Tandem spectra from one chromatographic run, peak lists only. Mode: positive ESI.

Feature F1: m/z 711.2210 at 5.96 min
[398.091 999 | 416.102 801 | 336.118 248 | 399.095 247 | 711.228 207 | 417.101 137 | 342.059 76 | 346.104 63 | 337.124 62 | 399.444 61 | 418.100 61 | 237.223 58 | 120.965 57 | 397.861 55 | 288.148 53 | 487.122 52 | 495.985 52 | 389.079 50 | 314.149 49 | 371.065 48 | 242.150 47 | 388.061 47 | 153.020 46 | 400.097 46 | 402.089 46 | 321.370 44 | 309.980 43 | 401.483 42]

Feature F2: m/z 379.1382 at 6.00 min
[336.119 999 | 342.114 148 | 337.131 112 | 333.111 110 | 338.126 108 | 289.009 98 | 268.102 90 | 314.085 75 | 336.723 75 | 377.116 66 | 243.017 62 | 338.158 62 | 176.922 61 | 247.012 60 | 250.958 60 | 303.924 59 | 149.009 58 | 253.057 58 | 337.186 58 | 248.947 57 | 328.103 56 | 305.983 55 | 308.084 55 | 327.907 54 | 280.063 53 | 189.072 52 | 166.086 48 | 330.099 48]

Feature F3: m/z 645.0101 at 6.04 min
[336.121 999 | 268.097 167 | 314.136 114 | 269.100 100 | 315.144 35 | 316.143 27 | 262.288 16 | 188.163 16 | 342.114 16 | 173.808 15 | 286.107 15 | 333.107 14 | 271.111 14 | 232.220 14 | 254.974 14 | 490.175 14 | 305.076 14 | 628.988 14 | 308.086 13 | 319.939 13 | 315.185 13 | 270.114 13 | 335.116 13 | 499.067 13 | 328.108 12 | 247.829 11 | 287.113 11 | 337.120 11]

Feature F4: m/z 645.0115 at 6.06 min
[336.119 999 | 268.097 193 | 115.051 146 | 209.017 138 | 269.102 129 | 337.119 129 | 439.928 125 | 487.083 119 | 314.145 116 | 514.983 114 | 334.098 106 | 591.084 106 | 91.923 104 | 270.100 104 | 457.720 102 | 495.011 99 | 306.821 97 | 464.699 97 | 512.109 97 | 548.691 97 | 225.812 95 | 246.117 95 | 336.971 95 | 365.008 95 | 258.011 93 | 297.722 91 | 565.138 89 | 262.890 87]

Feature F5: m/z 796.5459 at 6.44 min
[796.545 999 | 272.999 538 | 184.074 415 | 109.098 396 | 336.114 396 | 345.161 383 | 369.267 383 | 469.154 376 | 250.987 370 | 471.119 370 | 277.034 357 | 656.085 357 | 411.775 350 | 682.938 344 | 296.139 331 | 564.170 318 | 541.234 305 | 793.617 298 | 182.014 292 | 186.078 285 | 238.827 285 | 513.027 285 | 660.839 279 | 690.821 279 | 441.518 272 | 435.880 234 | 654.981 234 | 656.549 234]

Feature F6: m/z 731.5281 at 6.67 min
[184.074 999 | 185.075 157 | 591.533 116 | 589.076 113 | 115.038 106 | 522.762 104 | 613.333 104 | 126.010 103 | 116.085 98 | 527.025 93 | 590.572 91 | 237.134 85 | 392.750 85 | 176.035 82 | 562.504 82 | 86.099 80 | 404.986 80 | 437.359 78 | 219.171 77 | 104.109 75 | 114.859 72 | 224.994 72 | 142.947 70 | 407.249 69 | 494.317 67 | 728.548 67 | 290.142 65 | 650.385 65]

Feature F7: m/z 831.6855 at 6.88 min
[184.071 999 | 644.006 110 | 133.125 107 | 763.061 96 | 185.073 89 | 232.838 89 | 828.419 87 | 137.130 86 | 577.534 81 | 686.646 81 | 735.459 77 | 186.072 76 | 446.355 74 | 264.265 73 | 303.231 73 | 430.872 73 | 821.430 73 | 256.948 71 | 768.077 69 | 793.079 69 | 236.183 68 | 704.044 68 | 424.992 66 | 702.441 66 | 144.986 64 | 769.659 64 | 577.281 63 | 689.645 63]

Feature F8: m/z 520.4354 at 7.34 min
[242.283 999 | 243.286 254 | 316.224 123 | 243.008 113 | 140.088 110 | 407.001 89 | 184.069 84 | 240.961 81 | 239.122 72 | 292.939 72 | 432.277 72 | 136.038 69 | 243.219 67 | 248.884 67 | 304.868 67 | 338.019 67 | 485.268 67 | 87.096 64 | 142.947 56 | 395.778 49 | 518.336 47 | 111.105 45 | 518.368 45 | 245.017 42 | 352.751 42 | 149.021 40 | 241.894 40 | 242.884 40]

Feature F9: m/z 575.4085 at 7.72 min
[575.409 999 | 573.371 191 | 84.080 171 | 311.164 127 | 527.362 125 | 129.083 122 | 241.056 120 | 155.042 118 | 279.186 115 | 359.963 115 | 559.349 115 | 202.126 113 | 95.085 111 | 163.049 108 | 255.049 108 | 414.303 108 | 415.198 104 | 173.044 102 | 305.180 102 | 164.928 99 | 372.240 99 | 377.764 99 | 531.103 95 | 249.157 90 | 220.057 85 | 371.156 83 | 212.973 78 | 504.521 72]

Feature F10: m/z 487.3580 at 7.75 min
[487.354 999 | 277.127 127 | 382.819 125 | 347.014 108 | 179.997 102 | 178.951 100 | 323.169 94 | 401.162 86 | 245.908 84 | 328.800 82 | 153.125 78 | 371.160 74 | 274.094 70 | 461.239 70 | 264.262 65 | 362.983 63 | 217.039 61 | 381.370 57 | 184.077 55 | 319.221 55]

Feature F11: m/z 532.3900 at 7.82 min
[532.391 999 | 241.019 900 | 403.267 801 | 219.126 691 | 117.089 653 | 367.965 641 | 299.226 629 | 251.213 616 | 149.096 604 | 461.337 580 | 390.005 567 | 529.373 567 | 265.267 555 | 177.124 518 | 373.107 493 | 211.089 481 | 482.255 481 | 409.253 456 | 345.863 444 | 495.267 407 | 495.121 370 | 464.275 333 | 489.524 321 | 310.166 296]

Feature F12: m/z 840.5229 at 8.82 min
[184.075 999 | 782.563 463 | 579.540 348 | 783.579 175 | 599.508 173 | 185.077 171 | 264.285 163 | 262.043 155 | 578.566 147 | 262.246 125 | 311.294 123 | 467.248 123 | 146.982 119 | 780.571 115 | 784.569 111 | 264.232 107 | 723.523 105 | 580.541 101 | 825.674 101 | 567.200 99 | 478.330 97 | 836.534 97 | 492.149 95 | 523.280 95 | 660.609 95 | 701.656 95 | 725.487 95 | 186.076 93]

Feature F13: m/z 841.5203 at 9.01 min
[184.075 999 | 782.585 460 | 282.280 262 | 185.081 246 | 578.517 188 | 577.512 186 | 326.159 177 | 579.542 177 | 838.631 154 | 822.668 151 | 86.099 147 | 175.147 147 | 146.980 141 | 305.993 138 | 839.222 136 | 701.617 134 | 492.163 132 | 547.244 132 | 697.603 132 | 756.092 132 | 838.684 130 | 163.148 128 | 819.245 128 | 615.476 123 | 839.498 123 | 230.113 121 | 318.966 121 | 780.608 121]

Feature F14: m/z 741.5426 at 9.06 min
[603.530 999 | 184.074 575 | 683.482 561 | 682.483 400 | 604.536 334 | 558.484 301 | 741.540 301 | 599.508 276 | 306.280 240 | 605.542 238 | 600.511 231 | 559.484 215 | 95.100 204 | 164.009 193 | 601.517 175 | 602.529 175 | 575.500 171 | 97.103 166 | 86.098 164 | 577.519 162 | 576.521 155 | 695.479 155 | 175.147 150 | 486.332 148 | 146.984 146 | 120.964 144 | 137.130 144 | 186.079 144]

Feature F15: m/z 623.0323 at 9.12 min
[540.008 999 | 623.029 952 | 475.993 329 | 558.015 315 | 477.988 234 | 455.981 214 | 541.007 207 | 393.963 203 | 478.984 201 | 415.968 184 | 336.945 181 | 125.994 172 | 186.964 135 | 248.925 125 | 248.981 123 | 264.272 123 | 373.958 123 | 309.947 121 | 619.405 119 | 331.952 113 | 333.947 113 | 274.935 108 | 496.002 106 | 265.266 99 | 335.014 99 | 165.037 98 | 242.286 96 | 413.971 96]

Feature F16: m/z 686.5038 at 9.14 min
[549.492 999 | 184.072 455 | 175.132 365 | 186.128 273 | 233.177 194 | 175.060 188 | 72.086 183 | 115.079 175 | 117.092 169 | 145.084 167 | 215.150 138 | 137.107 136 | 357.768 136 | 244.166 135 | 610.382 131 | 455.430 123 | 389.256 117 | 591.570 115 | 640.547 113 | 657.629 111 | 640.471 108 | 87.047 106 | 331.237 106 | 505.364 106 | 261.178 104 | 291.222 104 | 548.490 104 | 684.440 102]

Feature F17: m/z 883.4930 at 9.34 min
[305.980 999 | 283.018 429 | 184.072 338 | 883.499 290 | 603.535 269 | 549.484 255 | 605.546 255 | 342.309 219 | 258.912 196 | 881.592 194 | 102.088 191 | 306.986 191 | 162.070 180 | 149.137 169 | 532.015 166 | 121.103 163 | 511.245 163 | 242.279 158 | 631.533 155 | 419.250 152 | 459.763 152 | 112.087 149 | 629.332 149 | 307.978 147 | 621.502 147 | 260.172 144 | 804.456 144 | 604.520 141]

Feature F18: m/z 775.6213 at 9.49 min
[184.074 999 | 185.073 143 | 603.528 111 | 775.630 111 | 633.582 108 | 758.718 70 | 267.317 65 | 631.543 62 | 125.094 60 | 145.099 58 | 539.570 58 | 761.458 56 | 355.002 55 | 634.573 55 | 708.233 55 | 590.519 54 | 596.533 54 | 676.630 54 | 511.393 53 | 263.267 51 | 253.936 50 | 694.037 49 | 491.664 48 | 495.546 48 | 264.269 47 | 247.243 46 | 313.279 46 | 199.113 45]

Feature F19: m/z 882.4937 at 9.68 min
[305.981 999 | 882.484 232 | 605.561 218 | 549.482 207 | 306.983 186 | 162.078 169 | 251.122 150 | 102.089 142 | 184.082 135 | 247.244 129 | 250.002 123 | 87.042 118 | 309.005 116 | 283.022 112 | 164.010 110 | 868.696 108 | 133.080 106 | 600.561 106 | 549.600 104 | 313.272 103 | 449.237 103 | 303.145 101 | 483.252 101 | 507.361 101 | 242.280 99 | 308.024 97 | 611.026 97 | 208.001 95]

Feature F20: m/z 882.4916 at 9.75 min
[305.982 999 | 882.495 389 | 549.485 284 | 283.014 188 | 184.079 176 | 306.981 173 | 203.133 118 | 164.030 113 | 162.080 111 | 183.067 104 | 283.055 104 | 191.109 101 | 588.265 100 | 313.275 95 | 573.362 95 | 739.475 95 | 217.102 90 | 579.528 88 | 699.605 87 | 303.981 85 | 323.015 85 | 265.251 83 | 578.509 83 | 603.316 83 | 268.005 82 | 739.675 82 | 879.510 80 | 173.114 78]

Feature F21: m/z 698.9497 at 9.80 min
[184.073 999 | 203.128 225 | 87.046 196 | 698.946 135 | 200.123 129 | 261.170 110 | 229.143 98 | 258.164 78 | 204.130 77 | 685.562 73 | 695.601 59 | 684.029 54 | 559.515 50 | 502.513 48 | 123.930 47 | 117.093 46 | 99.080 44 | 603.521 44 | 626.512 42 | 101.063 41 | 233.177 41 | 234.175 40 | 358.761 40 | 561.476 40 | 206.139 39 | 313.314 39 | 317.210 39 | 695.970 39]

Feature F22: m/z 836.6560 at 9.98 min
[184.074 999 | 836.662 748 | 834.597 253 | 575.504 241 | 264.269 211 | 164.013 201 | 551.503 181 | 117.092 171 | 461.295 171 | 125.006 163 | 233.178 161 | 95.087 158 | 203.128 158 | 475.414 158 | 833.661 158 | 123.119 156 | 577.523 156 | 273.164 153 | 769.483 153 | 86.093 151 | 834.668 151 | 131.038 148 | 242.290 148 | 655.561 146 | 185.081 141 | 283.997 138 | 229.974 135 | 101.071 128]

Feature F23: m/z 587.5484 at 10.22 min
[587.548 999 | 585.596 67 | 558.011 61 | 543.062 60 | 207.832 54 | 283.266 53 | 227.254 49 | 258.276 49 | 569.940 48 | 216.916 47 | 85.107 47 | 265.226 47 | 487.342 47 | 576.549 47 | 126.142 46 | 136.115 46 | 184.071 45 | 255.145 45 | 209.155 45 | 538.537 45 | 327.340 43 | 282.157 42 | 410.851 42 | 129.056 42 | 157.119 42 | 212.159 42 | 218.124 42 | 489.296 42]

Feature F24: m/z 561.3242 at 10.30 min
[282.278 999 | 310.310 979 | 559.383 282 | 299.305 215 | 327.338 211 | 561.320 210 | 281.291 175 | 559.518 155 | 107.085 133 | 311.311 119 | 559.249 103 | 221.176 79 | 312.288 78 | 225.093 77 | 457.396 77 | 120.079 74 | 216.059 73 | 310.361 73 | 206.082 72 | 286.171 70 | 83.084 68 | 309.321 68 | 408.377 66 | 309.694 65 | 397.254 64 | 235.149 62 | 282.243 61 | 546.519 61]

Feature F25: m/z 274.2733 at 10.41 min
[175.064 999 | 188.072 261 | 228.097 222 | 174.049 205 | 202.084 205 | 189.096 164 | 146.057 156 | 214.089 148 | 160.073 140 | 186.056 129 | 93.066 125 | 148.069 123 | 200.069 123 | 152.079 119 | 108.067 111 | 159.066 111 | 170.063 111 | 214.115 111 | 158.057 109 | 272.192 107 | 190.085 105 | 212.237 103 | 147.066 101 | 176.066 99 | 128.065 95 | 162.048 95 | 201.075 95 | 73.096 93]

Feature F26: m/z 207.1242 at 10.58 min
[150.066 999 | 124.089 289 | 149.069 143 | 160.095 141 | 170.057 137 | 119.959 132 | 80.949 126 | 98.956 124 | 179.062 109 | 123.073 106 | 126.072 106 | 134.093 102 | 122.857 89]

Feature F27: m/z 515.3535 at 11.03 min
[515.357 999 | 512.506 231 | 284.264 148 | 513.338 128 | 470.322 125 | 396.340 121 | 513.077 119 | 513.490 119 | 425.678 116 | 462.782 114 | 283.284 110 | 513.406 110 | 177.134 107 | 259.146 103 | 368.133 101 | 256.260 99 | 336.800 96 | 513.537 96 | 182.895 92 | 421.978 90 | 311.295 87 | 345.191 85 | 283.262 83 | 415.802 83 | 474.248 83 | 257.267 78 | 469.305 74 | 330.811 65]

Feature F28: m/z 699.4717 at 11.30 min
[184.073 999 | 641.508 227 | 563.495 166 | 642.518 166 | 385.302 162 | 605.600 155 | 429.073 153 | 577.520 153 | 697.598 153 | 403.364 151 | 184.101 142 | 310.314 142 | 87.046 137 | 632.464 137 | 695.639 137 | 422.346 135 | 228.104 128 | 131.031 124 | 87.879 119 | 164.923 119 | 675.960 117 | 265.265 115 | 145.106 112 | 439.129 112 | 263.274 110 | 533.329 108 | 605.669 108 | 637.037 108]

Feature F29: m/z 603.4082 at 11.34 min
[603.399 999 | 566.808 189 | 263.164 179 | 156.153 163 | 286.935 158 | 157.104 137 | 186.124 137 | 368.293 127 | 257.089 124 | 601.455 124 | 177.065 116 | 327.184 116 | 564.373 116 | 325.213 114 | 549.293 114 | 434.968 111 | 487.504 106 | 471.378 98 | 383.275 88 | 600.556 88 | 600.610 88 | 601.510 88 | 262.256 85 | 379.397 85 | 601.601 85 | 398.297 80 | 381.273 78 | 503.317 78]

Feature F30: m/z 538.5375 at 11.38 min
[282.279 999 | 299.305 287 | 283.284 240 | 264.272 229 | 284.298 178 | 281.295 174 | 538.535 165 | 311.294 163 | 371.157 159 | 363.797 150 | 207.125 141 | 343.822 135 | 300.303 133 | 256.260 120 | 190.823 111 | 318.792 109 | 338.038 109 | 338.349 107 | 184.015 103 | 318.267 103 | 536.620 99 | 381.798 96 | 284.120 94 | 150.905 92 | 536.565 92 | 96.080 90 | 284.274 90 | 426.811 90]

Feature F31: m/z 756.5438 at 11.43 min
[184.074 999 | 756.547 168 | 87.044 147 | 551.507 126 | 697.480 98 | 307.710 84 | 215.146 83 | 120.967 80 | 185.110 80 | 206.036 72 | 99.080 71 | 261.170 70 | 146.983 69 | 519.427 69 | 533.318 65 | 163.029 64 | 285.260 62 | 665.446 60 | 323.126 59 | 613.513 59 | 615.515 59 | 145.082 58 | 176.962 58 | 418.982 56 | 417.246 55 | 688.607 54 | 689.656 54 | 399.174 52]

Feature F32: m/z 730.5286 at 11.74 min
[184.074 999 | 589.514 341 | 591.547 192 | 590.524 185 | 325.206 167 | 218.924 158 | 727.510 140 | 265.168 136 | 83.088 129 | 87.046 124 | 164.008 122 | 405.142 122 | 683.438 122 | 86.097 113 | 592.579 113 | 728.436 113 | 667.577 111 | 337.282 108 | 586.469 108 | 612.251 104 | 727.962 102 | 628.529 99 | 686.013 99 | 321.274 97 | 341.320 97 | 545.479 97 | 587.514 97 | 204.135 95]

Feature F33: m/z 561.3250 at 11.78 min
[561.322 999 | 559.376 843 | 559.508 442 | 515.318 273 | 85.070 186 | 305.142 175 | 499.386 169 | 543.512 166 | 327.338 161 | 165.089 158 | 406.103 158 | 514.266 158 | 459.290 156 | 79.114 147 | 143.016 145 | 123.042 142 | 282.275 142 | 321.160 142 | 144.135 139 | 405.218 131 | 458.285 126 | 309.326 123 | 334.989 120 | 485.496 120 | 559.471 120 | 529.336 115 | 310.303 112 | 330.843 109]

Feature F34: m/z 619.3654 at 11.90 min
[540.011 999 | 477.984 942 | 619.367 910 | 393.975 656 | 558.033 598 | 287.942 401 | 455.978 395 | 223.880 375 | 262.252 375 | 538.808 375 | 264.268 369 | 541.026 356 | 260.160 350 | 197.138 344 | 371.964 337 | 541.108 337 | 461.260 331 | 162.996 318 | 373.960 312 | 311.964 305 | 387.211 305 | 573.356 305 | 603.408 305 | 225.964 299 | 333.157 299 | 393.215 299 | 413.979 299 | 525.109 299]

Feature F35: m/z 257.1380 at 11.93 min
[175.064 999 | 188.071 591 | 147.068 453 | 146.061 452 | 186.054 191 | 202.083 127 | 130.065 99 | 207.048 57 | 119.042 54 | 187.057 54 | 161.831 53 | 93.066 52 | 104.052 51 | 91.058 50 | 84.966 49 | 133.054 49 | 134.061 48 | 156.892 47 | 152.094 45 | 159.066 44 | 197.105 43 | 176.072 43 | 184.935 43 | 189.078 41 | 215.123 40 | 190.099 39 | 148.045 38 | 130.095 37]

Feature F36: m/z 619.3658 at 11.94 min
[619.368 999 | 477.989 927 | 540.006 895 | 262.255 692 | 558.017 607 | 541.006 457 | 351.957 450 | 415.967 438 | 455.987 411 | 617.423 405 | 393.959 385 | 505.244 385 | 264.276 379 | 360.408 379 | 147.011 372 | 291.936 372 | 264.992 359 | 512.171 353 | 354.799 346 | 544.095 346 | 373.960 333 | 542.677 333 | 188.010 327 | 294.281 327 | 602.027 327 | 121.878 313 | 411.984 313 | 417.239 307]

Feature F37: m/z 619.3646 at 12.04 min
[619.366 999 | 540.004 528 | 558.016 340 | 478.000 328 | 455.983 283 | 574.363 206 | 137.990 197 | 289.009 197 | 417.088 191 | 224.804 182 | 330.952 182 | 354.935 182 | 307.260 179 | 497.748 179 | 573.372 179 | 367.187 176 | 262.254 170 | 289.949 164 | 479.039 161 | 167.998 158 | 287.966 158 | 573.885 158 | 598.472 158 | 437.163 155 | 107.969 152 | 167.949 152 | 456.079 152 | 555.403 152]

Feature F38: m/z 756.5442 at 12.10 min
[184.072 999 | 697.475 263 | 573.495 240 | 698.472 172 | 666.482 154 | 239.233 152 | 55.034 147 | 146.985 143 | 590.528 143 | 176.991 134 | 192.003 131 | 155.072 129 | 319.214 129 | 625.537 129 | 128.046 127 | 552.506 127 | 555.430 127 | 319.047 125 | 86.111 122 | 107.963 120 | 688.620 120 | 377.347 118 | 574.513 118 | 69.934 116 | 620.521 116 | 690.459 116 | 719.081 116 | 449.299 111]

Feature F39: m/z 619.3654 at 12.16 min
[619.368 999 | 539.999 570 | 264.265 394 | 393.980 379 | 475.997 375 | 276.929 316 | 477.982 300 | 175.134 293 | 616.578 281 | 558.017 277 | 151.074 265 | 455.984 250 | 331.962 246 | 495.233 246 | 331.115 230 | 371.965 230 | 595.928 230 | 290.953 226 | 293.134 226 | 252.248 219 | 256.818 219 | 369.164 219 | 413.983 219 | 567.291 219 | 395.964 215 | 460.092 215 | 436.039 211 | 551.377 211]

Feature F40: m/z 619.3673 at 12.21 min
[619.367 999 | 540.008 554 | 573.366 405 | 455.982 324 | 146.030 270 | 125.992 244 | 415.985 244 | 496.013 244 | 413.982 226 | 488.497 226 | 373.985 222 | 193.162 219 | 269.951 219 | 431.241 211 | 478.012 211 | 569.576 211 | 617.511 208 | 237.215 204 | 125.093 200 | 308.939 197 | 262.256 193 | 460.476 193 | 331.003 190 | 393.960 186 | 561.521 186 | 82.954 182 | 444.393 182 | 354.827 175]

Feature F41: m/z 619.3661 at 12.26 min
[619.361 999 | 540.004 662 | 455.986 497 | 558.019 491 | 229.962 438 | 477.991 427 | 393.968 417 | 394.979 390 | 571.549 385 | 552.708 369 | 125.989 363 | 411.980 363 | 617.462 337 | 339.343 331 | 395.962 326 | 491.978 315 | 133.040 299 | 205.991 299 | 129.058 294 | 248.977 294 | 548.011 289 | 177.187 283 | 268.978 278 | 416.958 278 | 216.197 272 | 536.320 262 | 540.134 262 | 579.451 262]

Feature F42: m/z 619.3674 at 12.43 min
[619.368 999 | 475.993 387 | 477.982 335 | 540.012 323 | 351.972 286 | 573.351 267 | 331.955 249 | 455.984 249 | 617.587 246 | 616.577 240 | 617.392 240 | 333.942 224 | 115.978 203 | 232.923 200 | 393.965 188 | 522.013 188 | 308.995 184 | 233.057 181 | 558.020 181 | 598.196 181 | 263.923 178 | 549.316 178 | 563.354 178 | 375.038 172 | 549.423 172 | 473.344 169 | 256.812 160 | 559.526 157]

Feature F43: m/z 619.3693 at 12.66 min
[619.366 999 | 540.005 331 | 393.975 270 | 558.028 256 | 616.576 246 | 331.966 203 | 230.932 168 | 290.926 168 | 413.971 166 | 109.102 160 | 319.339 160 | 288.156 152 | 499.890 152 | 541.009 152 | 416.947 150 | 535.999 150 | 395.965 147 | 536.975 147 | 617.582 147 | 121.103 142 | 337.355 139 | 555.699 136 | 560.501 136 | 507.989 134 | 161.015 131 | 310.314 131 | 455.996 131 | 585.334 131]

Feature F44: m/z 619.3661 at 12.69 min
[619.368 999 | 540.007 437 | 558.019 272 | 477.992 241 | 616.595 194 | 353.960 172 | 359.207 170 | 123.944 158 | 133.083 151 | 329.122 149 | 415.981 146 | 617.584 146 | 455.347 144 | 594.412 142 | 255.111 139 | 397.969 137 | 617.645 135 | 563.884 130 | 331.950 125 | 414.965 125 | 540.085 125 | 573.417 125 | 336.338 123 | 392.201 123 | 227.987 120 | 487.449 120 | 385.170 118 | 393.970 118]

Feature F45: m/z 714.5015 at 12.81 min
[577.518 999 | 573.477 254 | 164.009 240 | 575.498 206 | 549.491 187 | 551.497 182 | 667.268 174 | 314.321 171 | 571.450 166 | 550.493 152 | 431.901 150 | 572.933 144 | 226.955 142 | 362.302 142 | 480.332 142 | 266.925 139 | 597.481 134 | 216.925 131 | 237.217 131 | 239.239 131 | 578.509 131 | 123.116 128 | 215.137 128 | 591.514 128 | 576.504 125 | 131.081 123 | 585.289 120 | 672.026 120]

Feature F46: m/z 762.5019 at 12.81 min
[184.074 999 | 762.498 539 | 760.480 205 | 618.557 156 | 333.350 152 | 164.013 140 | 301.217 132 | 625.505 129 | 89.062 127 | 298.972 123 | 185.077 120 | 514.924 116 | 758.374 116 | 553.512 114 | 679.001 114 | 353.192 112 | 575.510 107 | 125.001 105 | 591.553 105 | 603.531 103 | 120.967 100 | 276.221 100 | 760.735 98 | 481.239 96 | 587.600 96 | 723.503 94 | 372.172 87 | 646.472 87]

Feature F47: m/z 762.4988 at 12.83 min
[184.075 999 | 762.506 374 | 760.573 213 | 185.077 168 | 164.010 134 | 686.595 120 | 760.509 102 | 470.335 89 | 225.786 82 | 688.605 80 | 401.358 72 | 573.001 69 | 620.594 69 | 233.172 68 | 385.216 68 | 86.098 67 | 101.069 66 | 120.971 65 | 441.224 65 | 577.537 65 | 618.553 65 | 690.649 65 | 758.599 63 | 152.106 62 | 273.197 62 | 634.585 60 | 167.986 59 | 311.151 59]

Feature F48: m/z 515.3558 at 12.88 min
[515.353 999 | 469.310 192 | 256.260 163 | 355.058 137 | 90.982 131 | 380.257 130 | 284.800 124 | 233.076 115 | 283.267 99 | 473.249 99 | 512.521 99 | 212.240 97 | 427.319 88 | 255.234 82 | 270.251 82 | 284.254 80 | 281.289 73 | 447.229 73 | 284.284 71 | 457.239 71 | 470.313 71 | 270.032 68 | 441.238 66 | 98.103 64 | 471.490 64 | 513.511 64 | 257.264 55 | 457.771 53]

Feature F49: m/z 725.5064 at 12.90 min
[685.440 999 | 686.436 772 | 666.483 255 | 605.543 253 | 687.445 221 | 606.548 214 | 660.593 201 | 585.958 182 | 495.264 171 | 627.529 139 | 509.975 135 | 659.619 135 | 628.534 133 | 139.919 131 | 687.146 126 | 607.394 124 | 563.490 116 | 625.503 116 | 227.087 111 | 503.366 111 | 551.318 111 | 623.333 111 | 184.077 109 | 667.643 109 | 686.517 109 | 114.100 107 | 560.531 107 | 200.116 105]

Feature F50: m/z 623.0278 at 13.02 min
[540.007 999 | 264.265 962 | 623.034 679 | 558.004 586 | 413.972 524 | 478.982 512 | 415.967 487 | 574.189 463 | 619.369 457 | 475.980 438 | 291.189 426 | 349.978 426 | 541.009 413 | 477.986 401 | 125.990 376 | 232.965 376 | 396.010 376 | 310.309 358 | 620.583 358 | 106.085 352 | 371.968 352 | 341.393 345 | 621.388 345 | 252.279 333 | 265.272 333 | 604.581 333 | 619.120 327 | 56.946 321]

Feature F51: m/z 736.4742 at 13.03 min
[184.074 999 | 164.008 414 | 120.963 257 | 697.474 214 | 577.511 201 | 145.991 170 | 415.230 170 | 670.603 148 | 733.536 148 | 429.277 146 | 184.101 142 | 167.985 134 | 226.951 134 | 261.159 134 | 459.266 134 | 549.482 129 | 161.078 125 | 440.966 123 | 301.220 121 | 445.276 121 | 599.572 121 | 733.575 121 | 599.496 117 | 672.626 117 | 301.268 110 | 638.485 108 | 648.585 108 | 566.276 106]

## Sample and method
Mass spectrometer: maXis
Study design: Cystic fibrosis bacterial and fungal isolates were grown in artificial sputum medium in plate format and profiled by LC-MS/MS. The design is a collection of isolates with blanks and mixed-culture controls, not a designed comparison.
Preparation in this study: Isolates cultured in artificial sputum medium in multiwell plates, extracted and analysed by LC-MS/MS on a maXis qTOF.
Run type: pooled QC
Data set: CF Strains ASM Media
